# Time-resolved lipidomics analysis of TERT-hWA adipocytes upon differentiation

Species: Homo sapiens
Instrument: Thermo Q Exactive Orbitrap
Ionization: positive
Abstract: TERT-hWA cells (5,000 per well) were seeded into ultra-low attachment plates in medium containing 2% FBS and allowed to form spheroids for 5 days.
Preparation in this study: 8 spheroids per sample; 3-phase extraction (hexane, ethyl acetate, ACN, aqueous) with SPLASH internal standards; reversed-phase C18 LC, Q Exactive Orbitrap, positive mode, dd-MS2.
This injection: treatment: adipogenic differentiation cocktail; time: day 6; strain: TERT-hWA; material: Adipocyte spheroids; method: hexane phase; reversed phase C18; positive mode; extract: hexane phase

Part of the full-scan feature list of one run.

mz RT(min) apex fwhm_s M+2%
372.347 4.91 3.8e4 56 -
442.828 4.91 2.4e4 53 -
294.191 4.96 3.2e4 37 -
902.395 5.00 2.7e5 11 -
363.253 5.00 1.7e5 83 -
356.280 5.00 1.2e5 80 -
744.584 5.00 6.4e4 19 -
386.327 5.00 4.8e4 34 -
466.411 5.00 4.8e4 139 -
295.227 5.00 3.0e4 42 -
516.427 5.00 2.8e4 19 -
379.361 5.00 2.8e4 11 -
955.497 5.05 3.2e4 21 -
425.306 5.09 2.6e5 13 -
406.330 5.09 1.6e5 104 -
700.558 5.09 9.4e4 13 -
484.801 5.09 6.0e4 442 -
493.351 5.09 5.5e4 26 -
488.395 5.09 5.4e4 29 -
488.375 5.09 5.1e4 67 -
906.574 5.09 3.6e4 34 -
251.127 5.09 2.9e4 24 -
377.269 5.14 9.4e4 40 -
465.298 5.14 7.9e4 16 -
366.242 5.14 7.0e4 11 -
927.503 5.14 6.5e4 32 -
385.351 5.14 4.7e4 72 -
911.528 5.14 3.8e4 29 -
420.260 5.14 3.2e4 19 -
358.251 5.18 2.3e5 487 -
429.406 5.18 1.5e5 96 -
656.532 5.18 8.2e4 11 -
340.394 5.18 6.7e4 40 -
399.251 5.18 6.0e4 139 -
681.495 5.18 5.9e4 29 -
362.327 5.18 5.3e4 91 -
703.508 5.18 3.8e4 45 -
343.284 5.18 3.8e4 48 -
427.246 5.18 3.1e4 24 -
451.282 5.22 2.5e5 11 -
365.267 5.22 8.5e4 13 -
444.324 5.22 7.4e4 59 -
659.482 5.22 6.5e4 53 -
399.267 5.22 5.2e4 61 -
340.212 5.22 3.1e4 19 -
262.253 5.22 2.8e4 85 -
339.287 5.27 1.3e5 19 -
612.505 5.27 1.0e5 16 -
373.070 5.27 3.7e4 93 -
563.822 5.27 3.1e4 21 -
656.227 5.31 1.9e5 16 39
637.469 5.31 6.4e4 50 -
615.456 5.31 6.4e4 56 -
357.300 5.31 6.3e4 48 -
505.389 5.31 5.7e4 19 -
379.282 5.31 5.6e4 59 -
742.762 5.31 3.3e4 30 -
659.451 5.36 6.3e4 21 -
310.913 5.36 2.8e4 21 -
568.479 5.40 1.2e5 11 -
488.374 5.40 8.5e4 13 -
593.443 5.40 7.4e4 37 -
538.800 5.40 6.2e4 634 -
328.321 5.44 9.6e4 51 -
304.176 5.44 3.0e4 43 -
413.304 5.49 1.8e5 13 -
310.311 5.49 1.6e5 11 -
524.452 5.49 1.1e5 13 -
571.429 5.49 8.7e4 35 -
654.494 5.49 5.3e4 16 -
464.395 5.49 5.1e4 40 -
268.155 5.49 4.1e4 96 -
302.233 5.53 3.5e4 96 -
306.191 5.53 3.5e4 69 -
549.417 5.58 8.0e4 30 -
258.207 5.58 3.8e4 83 -
378.322 5.58 3.8e4 51 -
393.377 5.58 3.7e4 21 -
480.426 5.62 1.4e5 11 -
819.518 5.62 1.2e5 22 -
478.353 5.62 1.1e5 16 -
436.367 5.62 9.4e4 59 -
391.251 5.62 9.0e4 32 -
413.295 5.62 8.4e4 16 -
375.347 5.62 8.3e4 21 -
436.303 5.62 7.0e4 19 -
261.149 5.62 6.3e4 48 -
406.352 5.62 6.0e4 104 -
527.404 5.62 5.8e4 48 -
502.411 5.62 5.0e4 35 -
413.230 5.62 4.4e4 16 -
486.798 5.62 4.2e4 110 -
474.380 5.62 4.0e4 43 -
251.127 5.62 4.0e4 19 -
334.186 5.62 3.4e4 27 -
251.164 5.62 3.4e4 53 -
359.859 5.62 3.4e4 11 -
300.896 5.67 2.5e5 763 -
473.322 5.67 9.0e4 46 -
871.562 5.67 7.9e4 38 -
798.590 5.67 7.2e4 22 -
360.851 5.67 7.1e4 428 -
524.395 5.67 6.6e4 24 -
449.338 5.67 5.9e4 16 -
481.255 5.67 5.6e4 48 -
552.789 5.67 5.1e4 468 -
388.255 5.67 4.0e4 161 -
331.226 5.71 7.1e4 19 -
480.390 5.71 4.4e4 27 -
281.165 5.71 4.2e4 14 -
674.775 5.71 3.8e4 359 -
379.303 5.71 3.1e4 24 -
682.364 5.71 2.9e4 27 -
436.400 5.76 1.5e5 16 -
358.854 5.76 1.3e5 538 -
430.390 5.80 2.5e5 14 -
301.238 5.80 1.7e5 11 -
851.593 5.80 1.5e5 8 -
478.336 5.80 1.3e5 54 -
426.842 5.80 1.3e5 509 -
434.324 5.80 1.3e5 11 -
420.369 5.80 1.2e5 54 -
563.370 5.80 1.2e5 49 -
468.816 5.80 6.6e4 479 -
402.825 5.80 6.4e4 552 -
672.778 5.80 4.9e4 410 -
268.176 5.80 4.9e4 166 -
334.837 5.80 4.8e4 316 -
507.369 5.80 4.6e4 62 -
320.244 5.80 4.4e4 51 -
556.174 5.80 4.3e4 16 -
489.876 5.80 3.9e4 24 -
886.769 5.80 3.9e4 48 -
702.537 5.80 3.7e4 32 -
308.207 5.80 3.5e4 27 -
554.785 5.80 3.5e4 41 -
436.871 5.85 1.8e5 570 -
519.361 5.85 1.4e5 51 -
492.885 5.85 5.5e4 152 -
583.296 5.85 4.6e4 46 -
547.412 5.85 4.3e4 43 -
557.446 5.85 3.7e4 22 -
260.149 5.85 3.6e4 14 -
546.342 5.89 1.3e5 49 -
276.119 5.89 5.3e4 589 -
307.857 5.89 3.7e4 78 -
364.306 5.89 3.5e4 38 -
567.322 5.94 1.6e5 57 -
561.427 5.94 8.2e4 51 -
606.788 5.94 5.5e4 354 -
1131.619 5.94 5.1e4 11 -
298.311 5.94 4.8e4 57 -
364.234 5.94 4.5e4 319 -
461.309 5.94 4.1e4 35 -
740.766 5.94 3.9e4 139 -
420.260 5.94 3.6e4 35 -
484.380 5.98 1.6e5 8 -
514.427 5.98 8.6e4 11 -
427.283 5.98 6.9e4 51 -
491.350 5.98 5.0e4 46 -
539.146 6.03 1.1e5 27 -
522.312 6.03 7.3e4 51 -
540.143 6.03 7.3e4 40 -
371.101 6.03 5.1e4 73 -
359.859 6.03 3.7e4 24 -
478.179 6.08 2.6e5 49 30
460.306 6.08 2.4e5 54 -
497.259 6.08 2.0e5 51 -
560.424 6.08 2.0e5 56 -
331.321 6.08 4.6e4 27 -
376.342 6.08 4.2e4 56 -
339.142 6.08 3.0e4 29 -
310.223 6.08 3.0e4 16 -
777.813 6.08 2.6e4 24 -
490.346 6.12 1.1e5 51 -
546.408 6.12 1.0e5 54 -
518.377 6.12 9.1e4 49 -
955.571 6.12 8.1e4 13 -
478.411 6.12 6.8e4 54 -
520.364 6.12 5.6e4 46 -
574.390 6.16 2.0e5 8 -
538.146 6.21 2.2e5 38 -
730.246 6.21 1.5e5 13 51
532.392 6.21 9.4e4 54 -
364.358 6.21 8.7e4 24 -
322.295 6.21 2.9e4 43 -
327.382 6.21 2.6e4 22 -
983.566 6.25 2.5e5 19 25
506.368 6.25 1.9e5 56 -
967.592 6.25 1.2e5 16 -
990.668 6.25 6.3e4 13 -
962.636 6.30 1.6e5 19 -
831.576 6.30 7.5e4 59 -
486.798 6.30 3.6e4 56 -
742.762 6.30 3.5e4 27 -
271.190 6.30 2.5e4 19 -
368.426 6.34 2.4e5 59 -
373.140 6.34 5.0e4 396 -
302.233 6.34 3.1e4 72 -
252.181 6.34 3.0e4 32 -
536.453 6.34 3.0e4 24 -
687.482 6.39 7.8e4 35 -
521.270 6.39 7.3e4 13 -
482.325 6.39 5.2e4 43 -
640.536 6.39 4.0e4 11 -
381.319 6.39 3.6e4 19 -
710.557 6.39 3.1e4 13 -
661.466 6.43 9.4e4 30 -
682.526 6.43 6.1e4 27 -
684.540 6.43 3.9e4 11 -
251.201 6.43 3.2e4 32 -
656.511 6.48 7.2e4 27 -
280.212 6.48 2.8e4 11 -
324.327 6.52 2.0e5 11 -
620.776 6.52 4.6e4 383 -
286.274 6.52 3.0e4 32 -
596.510 6.56 6.2e4 11 -
345.337 6.56 5.6e4 27 -
375.067 6.56 3.9e4 203 -
253.143 6.56 3.2e4 67 -
323.191 6.56 2.7e4 19 -
590.434 6.61 2.4e5 8 -
472.319 6.61 2.2e5 11 -
541.285 6.61 2.2e5 8 -
369.243 6.61 1.9e5 11 -
576.419 6.61 1.8e5 8 -
431.316 6.61 3.2e4 16 -
535.399 6.61 3.2e4 22 -
632.432 6.66 2.5e5 11 -
552.484 6.66 8.3e4 14 -
276.181 6.66 3.3e4 27 -
336.202 6.66 3.2e4 24 -
323.147 6.66 3.0e4 40 -
606.416 6.70 2.0e5 11 -
589.390 6.70 1.7e5 11 -
627.346 6.70 1.2e5 11 -
442.390 6.70 1.1e5 13 -
611.372 6.70 1.0e5 11 -
397.332 6.70 9.1e4 11 -
277.216 6.70 7.7e4 11 -
283.152 6.70 4.0e4 78 -
368.872 6.70 3.0e4 48 -
328.248 6.70 2.8e4 35 -
283.191 6.70 2.7e4 19 -
422.343 6.74 6.1e4 11 -
476.374 6.74 3.5e4 16 -
408.919 6.74 3.4e4 27 -
404.332 6.79 1.3e5 11 -
399.348 6.79 4.4e4 37 -
444.287 6.79 4.2e4 275 -
762.821 6.79 3.7e4 62 -
508.458 6.84 8.9e4 24 -
340.931 6.84 3.1e4 48 -
280.212 6.88 3.5e4 45 -
564.815 6.88 3.4e4 35 -
541.451 6.88 3.1e4 32 -
557.446 6.88 3.0e4 51 -
360.324 6.92 1.7e5 11 -
845.592 6.92 3.6e4 13 -
472.380 6.92 3.5e4 24 -
408.261 6.92 3.5e4 21 -
391.108 6.92 3.3e4 43 -
631.809 6.92 3.2e4 40 -
276.217 6.92 3.0e4 78 -
292.212 6.92 2.9e4 29 -
327.346 6.92 2.8e4 24 -
517.332 6.97 1.4e5 11 -
562.818 6.97 8.9e4 444 -
595.377 6.97 7.7e4 11 -
400.903 6.97 3.3e4 51 -
488.395 7.01 1.9e5 32 -
464.432 7.01 1.5e5 13 -
493.351 7.01 1.4e5 27 -
509.325 7.01 5.8e4 21 -
869.374 7.06 2.0e5 11 -
516.427 7.06 1.6e5 29 -
326.342 7.06 1.1e5 53 -
336.238 7.06 4.0e4 144 -
404.265 7.06 3.6e4 53 -
458.421 7.06 3.2e4 19 -
719.855 7.06 2.8e4 16 -
374.254 7.06 2.7e4 27 -
368.883 7.10 2.0e5 766 -
580.229 7.10 1.4e5 27 38
479.354 7.10 1.1e5 11 -
467.314 7.10 8.8e4 32 -
350.218 7.10 5.3e4 402 -
420.261 7.10 4.0e4 51 -
360.238 7.10 3.9e4 109 -
352.248 7.10 3.0e4 45 -
330.264 7.10 2.7e4 21 -
445.332 7.15 1.1e5 29 -
490.390 7.15 1.1e5 29 -
448.401 7.15 5.5e4 45 -
371.101 7.15 4.9e4 35 -
804.265 7.19 1.1e5 11 -
317.886 7.19 3.0e4 67 -
687.416 7.23 1.6e5 8 -
420.406 7.23 1.6e5 19 -
541.296 7.23 8.4e4 13 -
430.841 7.23 3.8e4 24 -
336.202 7.23 3.5e4 29 -
367.227 7.28 2.5e5 11 -
1159.686 7.28 1.4e5 11 -
1138.757 7.28 1.0e5 11 -
439.358 7.28 4.3e4 16 -
376.233 7.28 3.9e4 88 -
316.249 7.28 3.7e4 190 -
489.876 7.28 3.4e4 16 -
376.060 7.32 9.6e4 533 -
1143.713 7.32 7.7e4 11 -
332.207 7.32 6.2e4 426 -
901.653 7.32 6.1e4 21 -
307.857 7.32 3.2e4 27 -
294.192 7.32 3.1e4 24 -
352.103 7.32 2.9e4 59 -
492.368 7.37 1.0e5 40 -
508.857 7.37 3.8e4 19 -
369.189 7.37 3.4e4 21 -
308.207 7.37 3.1e4 19 -
447.322 7.41 8.8e4 40 -
534.417 7.41 6.9e4 35 -
492.464 7.41 6.1e4 16 -
747.482 7.41 4.4e4 16 -
492.357 7.41 4.0e4 16 -
323.147 7.41 3.9e4 16 -
310.223 7.41 3.6e4 77 -
694.461 7.46 1.4e5 8 -
931.644 7.46 1.3e5 19 -
534.395 7.46 1.3e5 11 -
666.429 7.46 1.2e5 8 -
537.318 7.46 6.7e4 37 -
910.714 7.46 5.8e4 13 -
301.901 7.46 5.2e4 351 -
349.238 7.46 4.9e4 29 -
887.638 7.46 4.5e4 16 -
549.337 7.46 4.4e4 21 -
462.147 7.46 3.7e4 91 -
859.607 7.50 2.7e5 29 23
366.373 7.50 2.0e5 11 -
376.379 7.50 1.3e5 16 -
447.380 7.50 1.3e5 37 -
494.830 7.50 1.0e5 476 -
492.443 7.50 9.2e4 37 -
289.180 7.50 8.5e4 35 -
469.302 7.50 7.5e4 19 -
630.805 7.50 6.9e4 399 -
447.306 7.50 4.9e4 32 -
740.766 7.50 4.0e4 29 -
1039.700 7.54 1.9e5 8 -
420.290 7.54 1.7e5 8 -
478.369 7.54 1.5e5 11 -
459.254 7.54 1.4e5 11 -
469.365 7.54 9.1e4 40 -
634.388 7.54 7.9e4 11 -
505.401 7.54 4.5e4 37 -
286.202 7.54 4.2e4 332 -
444.287 7.54 4.2e4 118 -
454.330 7.54 4.1e4 11 -
294.264 7.54 3.3e4 77 -
609.335 7.59 1.1e5 11 -
421.310 7.63 2.4e5 11 -
444.406 7.68 1.9e5 16 -
472.438 7.68 1.9e5 11 -
427.380 7.68 1.0e5 16 -
698.792 7.68 5.4e4 410 -
288.217 7.72 5.4e4 396 -
393.288 7.72 5.2e4 66 -
495.834 7.72 4.5e4 289 -
340.931 7.72 4.4e4 190 -
776.807 7.72 4.2e4 287 -
299.258 7.72 4.0e4 48 -
406.244 7.72 3.8e4 239 -
954.757 7.72 3.5e4 16 -
309.284 7.72 3.2e4 32 -
305.252 7.72 2.9e4 29 -
340.358 7.77 1.6e5 16 -
307.191 7.77 1.6e5 13 -
580.437 7.77 1.2e5 11 -
493.370 7.77 7.1e4 11 -
893.686 7.77 7.0e4 24 -
559.380 7.77 6.6e4 11 -
562.484 7.77 6.3e4 43 -
536.166 7.77 5.0e4 163 -
356.910 7.77 4.6e4 110 -
298.347 7.77 3.2e4 45 -
929.685 7.81 2.6e5 16 -
834.766 7.81 4.3e4 222 -
742.763 7.81 3.6e4 56 -
486.798 7.81 3.5e4 40 -
272.945 7.81 3.2e4 37 -
810.751 7.81 2.9e4 21 -
368.872 7.81 2.9e4 27 -
426.314 7.85 2.0e5 11 -
544.437 7.85 1.3e5 11 -
258.170 7.85 4.3e4 391 -
442.390 7.85 4.1e4 29 -
283.191 7.85 3.0e4 19 -
408.311 7.90 5.0e4 94 -
766.779 7.90 4.5e4 289 -
